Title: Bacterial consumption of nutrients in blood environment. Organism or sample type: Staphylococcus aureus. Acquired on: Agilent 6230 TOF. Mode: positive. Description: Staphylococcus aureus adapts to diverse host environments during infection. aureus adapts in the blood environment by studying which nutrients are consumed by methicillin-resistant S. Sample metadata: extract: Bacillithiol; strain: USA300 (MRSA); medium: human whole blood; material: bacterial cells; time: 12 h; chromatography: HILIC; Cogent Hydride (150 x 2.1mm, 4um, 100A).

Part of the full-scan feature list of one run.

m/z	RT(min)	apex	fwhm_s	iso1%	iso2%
361.222	1.89	8.1e3	9	-	-
226.165	1.89	8.0e3	8	-	-
471.098	1.91	4.5e4	15	27	-
455.213	1.91	4.5e4	8	-	-
395.073	1.91	1.2e4	10	-	-
744.552	1.91	1.1e4	38	-	-
716.522	1.92	2.0e4	27	47	-
489.208	1.92	2.0e4	19	-	-
352.103	1.94	4.0e4	15	-	-
195.108	1.94	2.7e4	8	-	-
181.025	1.94	2.4e4	11	-	-
116.046	1.94	1.7e4	7	-	-
358.970	1.94	1.3e4	8	-	-
258.071	1.94	1.3e4	7	-	-
196.947	1.94	9.8e3	11	-	-
307.034	1.96	2.5e4	11	-	-
57.008	1.96	2.4e4	11	-	-
291.059	1.96	2.1e4	11	-	-
559.141	1.96	1.0e4	9	-	-
560.176	1.96	9.8e3	7	-	-
185.079	1.97	1.5e4	8	-	-
332.086	1.97	1.5e4	12	-	-
367.056	1.97	1.0e4	11	-	-
356.127	1.97	8.8e3	6	-	-
310.103	1.97	8.6e3	8	-	-
153.052	2.01	4.1e4	11	-	-
179.079	2.01	4.0e4	11	-	-
186.208	2.01	3.7e4	11	-	-
294.196	2.01	3.1e4	11	23	-
262.168	2.01	2.1e4	11	-	-
489.198	2.01	1.9e4	11	-	-
394.342	2.01	1.7e4	11	26	-
354.212	2.01	1.7e4	11	-	-
416.852	2.01	1.4e4	15	-	-
458.371	2.01	1.2e4	9	-	-
322.170	2.01	1.2e4	9	-	-
174.044	2.01	1.1e4	12	-	-
214.106	2.01	1.1e4	7	-	-
398.364	2.01	9.9e3	11	-	-
79.037	2.01	9.2e3	11	-	-
398.373	2.02	1.1e4	7	-	-
243.015	2.04	1.5e4	11	-	-
397.207	2.04	1.2e4	11	-	-
479.323	2.04	1.2e4	62	-	-
301.060	2.04	1.2e4	11	-	-
435.195	2.04	9.7e3	8	-	-
176.128	2.04	8.0e3	8	-	-
421.353	2.06	1.4e4	10	38	-
427.182	2.09	1.2e4	7	-	-
399.247	2.09	1.1e4	7	-	-
552.901	2.09	8.1e3	19	-	-
104.070	2.11	2.9e4	4	-	-
559.154	2.12	2.0e4	6	-	-
201.159	2.12	1.2e4	7	-	-
123.091	2.14	4.4e4	6	-	-
427.113	2.14	2.5e4	10	-	-
443.087	2.14	1.3e4	7	-	-
575.128	2.14	1.2e4	6	-	-
219.103	2.14	9.5e3	11	-	-
448.252	2.16	1.5e4	11	-	-
488.110	2.16	9.4e3	8	-	-
236.118	2.17	4.2e4	7	-	-
188.129	2.17	1.1e4	7	-	-
539.213	2.19	1.1e4	8	-	-
56.049	2.19	9.9e3	8	-	-
146.117	2.21	5.0e4	13	-	-
282.151	2.21	1.2e4	9	-	-
203.070	2.22	3.6e4	13	-	-
412.049	2.22	2.7e4	80	-	-
718.537	2.22	2.3e4	39	48	-
558.377	2.22	1.6e4	6	44	-
161.130	2.22	1.0e4	9	-	-
762.525	2.22	9.3e3	6	-	-
200.067	2.24	4.8e4	18	13	-
116.062	2.24	4.2e4	12	-	-
173.056	2.24	4.2e4	10	-	-
181.040	2.24	4.1e4	13	-	-
144.982	2.24	3.4e4	13	-	-
468.112	2.24	3.1e4	92	-	-
148.127	2.24	3.0e4	13	-	-
187.042	2.24	2.6e4	13	-	-
80.973	2.24	2.5e4	13	-	-
460.334	2.24	1.8e4	6	-	-
358.142	2.24	1.6e4	8	-	-
395.084	2.24	1.5e4	12	-	-
236.011	2.24	1.5e4	14	-	-
458.075	2.24	1.2e4	18	-	-
237.149	2.24	1.2e4	11	-	-
256.090	2.24	1.1e4	7	-	-
353.990	2.24	1.1e4	69	-	-
361.233	2.24	1.0e4	20	-	-
220.030	2.24	9.1e3	11	-	-
235.142	2.24	9.1e3	17	-	-
229.091	2.24	9.0e3	10	-	-
754.567	2.24	8.7e3	55	-	-
447.347	2.24	8.6e3	4	-	-
515.414	2.24	8.2e3	9	-	-
100.988	2.24	7.7e3	11	-	-
153.103	2.26	5.1e4	7	-	-
496.307	2.26	1.7e4	142	-	-
172.183	2.26	1.5e4	12	-	-
206.138	2.26	1.3e4	20	-	-
356.118	2.26	1.3e4	18	-	-
342.335	2.26	1.0e4	12	-	-
258.110	2.26	9.1e3	6	-	-
185.095	2.27	1.9e4	19	-	-
599.404	2.29	1.2e4	6	-	-
319.242	2.29	8.6e3	11	-	-
249.045	2.31	1.4e4	7	-	-
356.068	2.31	1.3e4	16	-	-
372.258	2.32	1.2e4	4	-	-
595.349	2.32	8.6e3	7	-	-
428.376	2.34	2.7e4	147	-	-
482.279	2.34	2.2e4	20	33	-
474.378	2.34	1.9e4	10	-	-
520.386	2.34	1.8e4	6	-	-
450.356	2.34	1.3e4	9	-	-
522.370	2.34	1.1e4	9	-	-
429.372	2.34	9.4e3	7	-	-
296.134	2.34	8.8e3	10	-	-
397.080	2.36	4.7e4	16	17	-
311.044	2.36	3.3e4	18	-	-
261.135	2.36	3.1e4	30	-	-
419.057	2.37	1.5e4	8	-	-
321.110	2.37	1.0e4	7	-	-
219.101	2.37	8.8e3	10	-	-
381.087	2.39	3.1e4	10	16	-
159.110	2.39	9.8e3	122	-	-
236.007	2.39	9.5e3	6	-	-
651.450	2.39	8.0e3	22	-	-
257.116	2.41	2.8e4	17	-	-
166.103	2.41	8.3e3	64	-	-
410.052	2.44	4.5e4	93	22	-
173.060	2.44	3.7e4	23	-	-
181.043	2.44	3.2e4	10	-	-
262.064	2.44	3.2e4	6	26	-
154.028	2.44	2.3e4	20	-	-
169.098	2.44	2.2e4	20	-	-
358.141	2.44	1.9e4	7	-	-
412.187	2.44	1.5e4	73	-	-
780.589	2.44	1.3e4	41	-	-
352.120	2.44	1.3e4	19	-	-
356.123	2.44	1.1e4	26	-	-
321.101	2.44	1.1e4	5	-	-
470.111	2.44	9.1e3	67	-	-
218.157	2.46	2.4e4	102	-	-
365.170	2.46	1.9e4	49	35	-
460.331	2.46	1.3e4	13	-	-
323.066	2.46	1.3e4	9	-	-
298.064	2.46	1.2e4	17	-	-
459.327	2.46	1.2e4	24	-	-
964.470	2.46	9.4e3	427	-	-
257.185	2.46	9.4e3	8	-	-
533.394	2.46	9.2e3	6	-	-
216.082	2.46	9.0e3	7	-	-
165.134	2.46	8.5e3	10	-	-
413.326	2.46	7.9e3	26	-	-
145.098	2.47	1.9e4	9	-	-
322.190	2.47	1.6e4	106	-	-
458.380	2.47	1.3e4	31	-	-
161.133	2.47	1.1e4	100	-	-
71.051	2.47	8.1e3	78	-	-
142.111	2.47	8.0e3	6	-	-
186.075	2.49	4.5e4	6	-	-
280.156	2.49	1.2e4	10	-	-
368.045	2.49	1.1e4	30	-	-
361.237	2.49	9.8e3	13	-	-
401.340	2.49	8.4e3	13	-	-
224.002	2.51	4.3e4	13	-	-
523.053	2.51	2.1e4	8	-	-
539.027	2.51	1.2e4	7	-	-
636.084	2.51	1.1e4	8	-	-
746.044	2.51	9.6e3	4	-	-
761.097	2.51	8.7e3	6	-	-
599.048	2.51	8.3e3	5	-	-
501.070	2.52	3.7e4	7	-	-
773.081	2.52	2.4e4	6	-	-
626.084	2.52	2.4e4	6	-	-
225.097	2.52	1.5e4	8	-	-
474.033	2.52	1.2e4	8	-	-
751.098	2.52	1.1e4	4	-	-
503.069	2.52	9.9e3	7	-	-
620.092	2.52	8.6e3	6	-	-
208.083	2.52	8.4e3	5	-	-
292.069	2.52	8.4e3	6	-	-
378.054	2.52	8.0e3	4	-	-
185.093	2.54	4.3e4	9	-	-
183.094	2.54	3.4e4	6	-	-
398.039	2.54	2.0e4	9	-	-
128.019	2.54	1.8e4	10	-	-
116.067	2.56	5.0e4	22	-	-
511.070	2.56	1.5e4	13	-	-
270.109	2.56	1.2e4	35	-	-
474.108	2.56	1.0e4	38	-	-
616.135	2.56	9.0e3	99	-	-
325.325	2.56	8.3e3	87	-	-
116.110	2.57	3.9e4	106	-	-
386.057	2.57	3.0e4	30	-	-
135.106	2.57	1.7e4	54	-	-
55.052	2.57	1.2e4	96	-	-
235.148	2.57	1.1e4	48	-	-
702.537	2.57	9.0e3	152	-	-
179.160	2.57	8.4e3	24	-	-
533.053	2.57	8.0e3	27	-	-
314.307	2.59	1.5e4	35	-	-
319.242	2.59	1.1e4	61	-	-
519.348	2.59	9.9e3	75	-	-
305.168	2.61	3.3e4	29	19	-
130.089	2.61	2.8e4	110	-	-
181.044	2.61	2.7e4	10	-	-
391.290	2.61	2.0e4	75	34	-
408.032	2.61	1.6e4	14	-	-
177.148	2.61	1.3e4	90	-	-
300.208	2.61	1.1e4	162	-	-
660.313	2.61	8.6e3	89	-	-
424.013	2.61	8.1e3	17	-	-
107.105	2.62	3.5e4	93	-	-
73.066	2.62	3.4e4	97	-	-
114.091	2.62	3.3e4	101	-	-
369.355	2.62	2.8e4	101	-	-
284.298	2.62	2.2e4	88	-	-
531.394	2.62	1.9e4	147	-	-
226.182	2.62	1.4e4	100	-	-
93.091	2.62	1.4e4	87	-	-
297.291	2.62	1.2e4	92	-	-
266.076	2.62	9.6e3	19	-	-
447.346	2.62	9.2e3	33	-	-
259.186	2.62	8.5e3	35	-	-
746.566	2.62	7.7e3	115	-	-
148.130	2.64	4.4e4	58	-	-
384.351	2.64	3.9e4	94	-	-
199.182	2.64	3.3e4	81	21	-
243.030	2.64	2.7e4	22	-	-
228.201	2.64	2.7e4	93	-	-
194.053	2.64	2.6e4	37	-	-
162.144	2.64	2.5e4	112	-	-
216.198	2.64	2.4e4	87	-	-
301.074	2.64	2.2e4	24	-	-
279.164	2.64	2.2e4	86	-	-
226.122	2.64	2.2e4	11	-	-
85.080	2.64	2.0e4	177	-	-
139.117	2.64	1.9e4	34	-	-
515.416	2.64	1.3e4	84	-	-
718.352	2.64	1.2e4	97	-	-
286.080	2.64	1.1e4	5	-	-
70.065	2.64	1.0e4	117	-	-
216.097	2.64	1.0e4	10	-	-
505.077	2.64	9.5e3	9	-	-
413.324	2.64	9.5e3	17	-	-
131.107	2.66	2.7e4	93	-	-
283.286	2.66	2.7e4	90	-	-
273.174	2.66	9.5e3	24	-	-
155.054	2.66	9.2e3	11	-	-
458.380	2.67	1.2e4	76	-	-
370.350	2.67	9.3e3	16	-	-
181.111	2.67	8.5e3	10	-	-
262.183	2.69	2.6e4	192	-	-
120.047	2.69	1.4e4	8	-	-
293.073	2.69	1.0e4	4	-	-
280.164	2.69	9.5e3	29	-	-
83.060	2.71	3.2e4	104	-	-
213.124	2.71	1.8e4	10	-	-
152.070	2.72	1.2e4	30	-	-
462.216	2.72	1.2e4	121	-	-
300.271	2.72	8.8e3	15	-	-
149.114	2.74	1.7e4	35	-	-
466.340	2.74	1.2e4	42	-	-
136.115	2.74	8.6e3	42	-	-
339.210	2.74	7.8e3	44	-	-
163.979	2.76	2.8e4	28	-	-
636.083	2.76	1.1e4	9	-	-
245.113	2.76	1.0e4	7	-	-
773.080	2.77	4.3e4	9	23	31
626.084	2.77	3.9e4	7	-	-
398.038	2.77	2.6e4	11	-	-
876.117	2.77	1.3e4	5	-	-
414.024	2.77	1.2e4	7	-	-
599.052	2.77	1.2e4	6	-	-
620.091	2.77	1.2e4	10	-	-
292.068	2.77	1.1e4	8	-	-
628.082	2.77	1.1e4	6	-	-
143.049	2.77	1.0e4	11	-	-
1023.106	2.77	9.3e3	6	-	-
434.255	2.77	8.2e3	81	-	-
745.102	2.77	8.1e3	7	-	-
751.097	2.79	2.0e4	7	-	-
225.099	2.79	1.6e4	8	-	-
746.046	2.79	1.5e4	9	-	-
539.027	2.79	1.3e4	10	-	-
761.097	2.79	9.5e3	9	-	-
208.082	2.79	9.4e3	12	-	-
439.384	2.79	8.1e3	50	-	-
523.053	2.81	3.0e4	10	-	-
148.005	2.81	2.9e4	14	-	-
189.035	2.81	1.5e4	25	-	-
273.025	2.81	1.3e4	13	-	-
370.356	2.81	9.6e3	9	-	-
370.061	2.82	4.3e4	27	-	-
137.048	2.82	2.9e4	36	-	-
342.335	2.82	1.5e4	79	-	-
495.076	2.82	1.2e4	14	-	-
115.088	2.84	1.1e4	54	-	-
142.099	2.86	1.4e4	24	-	-
1084.467	2.86	1.1e4	385	-	-
658.061	2.86	8.8e3	11	-	-
624.343	2.87	1.4e4	204	-	-
566.577	2.87	8.5e3	82	-	-
298.116	2.87	8.3e3	14	-	-
537.539	2.89	4.9e4	92	-	-
450.388	2.89	1.3e4	15	-	-
392.044	2.89	1.2e4	23	-	-
213.128	2.91	1.8e4	11	-	-
128.107	2.91	1.5e4	185	-	-
344.236	2.91	1.5e4	166	-	-
460.318	2.91	7.9e3	34	-	-
229.123	2.92	1.5e4	17	-	-
438.303	2.92	1.0e4	9	-	-
165.110	2.92	8.7e3	9	-	-
524.384	2.92	8.1e3	64	-	-
293.086	2.94	2.4e4	6	-	-
538.542	2.94	2.1e4	83	-	-
349.181	2.94	1.8e4	24	-	-
229.126	2.94	1.2e4	15	-	-
408.363	2.94	1.0e4	22	-	-
190.104	2.94	8.6e3	19	-	-
253.103	2.94	8.0e3	9	-	-
538.346	2.96	2.3e4	40	-	-
293.181	2.96	8.1e3	66	-	-
224.116	2.97	3.7e4	13	-	-
588.478	2.97	3.2e4	119	42	-
365.163	2.97	2.2e4	26	-	-
565.574	2.97	1.9e4	91	-	-
399.249	2.97	1.4e4	8	-	-
385.349	2.97	1.3e4	92	-	-
173.023	2.97	1.1e4	38	-	-
503.325	2.97	9.9e3	4	-	-
502.298	2.99	2.6e4	13	-	-
380.256	2.99	1.1e4	11	-	-
272.141	2.99	9.5e3	8	-	-
140.072	2.99	9.0e3	29	-	-
520.435	2.99	7.9e3	124	-	-
484.261	3.01	5.0e4	215	31	-
181.103	3.01	2.5e4	11	-	-
381.090	3.01	1.3e4	8	-	-
581.351	3.01	1.2e4	10	-	-
369.251	3.01	1.0e4	58	-	-
165.106	3.01	9.7e3	6	-	-
165.144	3.01	8.0e3	14	-	-
277.095	3.02	3.6e4	11	-	-
793.605	3.02	1.6e4	122	-	-
280.266	3.02	1.6e4	98	-	-
483.294	3.02	1.5e4	5	-	-
370.351	3.02	9.2e3	20	-	-
785.508	3.02	8.9e3	10	-	-
336.323	3.04	1.4e4	129	-	-
226.122	3.04	8.1e3	8	-	-
480.315	3.06	2.3e4	14	-	-
827.214	3.06	1.3e4	188	-	-
517.368	3.06	1.1e4	151	-	-
263.059	3.07	1.9e4	53	-	-
518.353	3.07	1.0e4	159	-	-
151.105	3.07	8.1e3	12	-	-
259.221	3.09	3.0e4	9	-	-
207.118	3.09	1.6e4	8	-	-
295.212	3.09	8.9e3	17	-	-
478.317	3.11	3.5e4	122	38	-
74.060	3.12	4.1e4	90	-	-
792.605	3.12	2.6e4	122	-	-
140.078	3.12	1.2e4	7	-	-
283.022	3.12	1.0e4	32	-	-
525.276	3.12	8.8e3	14	-	-
256.268	3.14	1.9e4	94	-	-
476.330	3.16	1.2e4	28	-	-
90.090	3.16	1.1e4	28	-	-
454.299	3.17	2.7e4	13	28	-
539.347	3.17	9.2e3	46	-	-
280.164	3.17	9.0e3	9	-	-
580.325	3.17	8.9e3	92	-	-
176.142	3.19	1.0e4	95	-	-
147.027	3.19	1.0e4	25	-	-
349.139	3.21	2.5e4	6	-	-
434.324	3.21	9.6e3	54	-	-
148.026	3.21	8.1e3	8	-	-
187.054	3.21	8.1e3	11	-	-
527.057	3.22	1.2e4	47	-	-
296.143	3.22	8.9e3	29	-	-
253.107	3.22	8.5e3	5	-	-
370.342	3.22	8.4e3	5	-	-
769.155	3.24	3.6e4	187	-	-
293.090	3.24	3.1e4	15	-	-
505.076	3.24	1.4e4	46	-	-
425.353	3.24	1.4e4	67	-	-
813.548	3.24	1.3e4	95	-	-
178.057	3.26	3.2e4	16	-	-
768.160	3.26	1.6e4	187	-	-
388.262	3.26	1.2e4	57	-	-
408.354	3.26	1.1e4	30	-	-
393.214	3.26	1.0e4	33	-	-
1085.470	3.26	8.2e3	317	-	-
176.078	3.26	8.2e3	27	-	-
